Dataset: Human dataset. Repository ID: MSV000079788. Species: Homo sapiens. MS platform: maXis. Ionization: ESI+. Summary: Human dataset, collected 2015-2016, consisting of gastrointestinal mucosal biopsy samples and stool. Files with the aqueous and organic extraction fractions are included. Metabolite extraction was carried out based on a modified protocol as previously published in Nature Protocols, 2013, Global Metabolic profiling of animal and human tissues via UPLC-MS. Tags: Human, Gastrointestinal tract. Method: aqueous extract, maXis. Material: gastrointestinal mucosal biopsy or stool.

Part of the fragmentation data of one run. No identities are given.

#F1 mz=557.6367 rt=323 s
129.1004 30
130.0500 31
139.0342 34
144.0778 40
166.0885 32
177.1134 32
201.1193 30
211.1451 31
227.1770 47
248.1285 38
256.1415 41
555.2963 34
555.6317 56
557.6384 100

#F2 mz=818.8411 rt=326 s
104.0533 36
110.0706 34
158.0453 57
231.0598 52
273.0732 41
355.2361 34
388.0978 100
473.1868 27
501.1770 78
502.1799 36
572.2188 97
573.2200 25
643.2539 84
644.2564 28

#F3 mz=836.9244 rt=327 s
136.0748 45
185.1662 65
213.1596 100
213.9740 27
231.0589 30
273.0784 46
310.2106 27
312.2272 35
475.2792 38
554.2290 26
599.2806 31
643.2469 33
681.3220 41
712.2994 34

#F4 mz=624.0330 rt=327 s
393.9683 3
413.9774 2
415.9714 2
455.9853 3
475.9915 3
477.9879 5
540.0036 11
558.0156 5
622.0285 100
624.0308 2

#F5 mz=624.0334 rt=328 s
393.9691 4
413.9748 2
415.9709 3
455.9856 3
475.9908 4
477.9872 6
540.0054 14
558.0153 5
622.0282 100
624.0339 3

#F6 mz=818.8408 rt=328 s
129.1032 36
143.1187 27
185.1297 38
231.0618 26
273.0720 34
355.2341 33
388.0989 93
389.1009 39
501.1781 100
502.1794 26
572.2252 61
643.2450 40
644.2629 38
756.3389 47

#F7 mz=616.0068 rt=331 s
120.0864 14
133.0863 23
144.0770 30
159.0931 13
200.1440 11
210.1189 15
250.9264 13
277.1415 11
555.2941 11
558.0069 12
563.6733 12
614.0051 16
614.3414 24
616.0040 100

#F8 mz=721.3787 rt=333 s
110.0712 25
120.0816 82
129.0642 17
129.1021 31
136.0736 20
171.1125 100
172.1172 19
186.1255 15
191.1156 23
219.1127 20
233.1504 31
242.1493 50
361.2224 15
581.2706 18

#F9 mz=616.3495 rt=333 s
120.0792 35
129.1010 34
144.0760 34
146.0948 33
166.0920 30
177.1127 65
210.1122 32
221.1365 33
222.1407 28
254.1386 31
614.0021 29
614.3325 28
614.6808 32
616.3421 100

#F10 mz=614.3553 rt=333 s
129.1013 68
131.0676 30
133.0859 100
144.0767 65
146.0915 37
159.0891 38
166.0885 96
177.1105 37
188.0984 46
221.1382 48
260.1200 46
262.1236 42
265.1266 32
614.3469 34

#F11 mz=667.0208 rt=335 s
121.0840 25
129.1034 33
136.0757 44
173.1327 30
453.8203 25
511.3793 31
539.3636 27
622.0270 100
623.0210 38
638.4360 46
639.4335 34
645.6927 29
646.0202 27
648.8611 26

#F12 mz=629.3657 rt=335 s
110.0725 28
129.1033 50
133.0869 100
144.0759 74
155.0989 35
175.1180 36
177.1131 26
221.1399 30
226.1497 25
244.0916 26
326.1545 30
332.1822 33
569.2964 26
622.3354 26
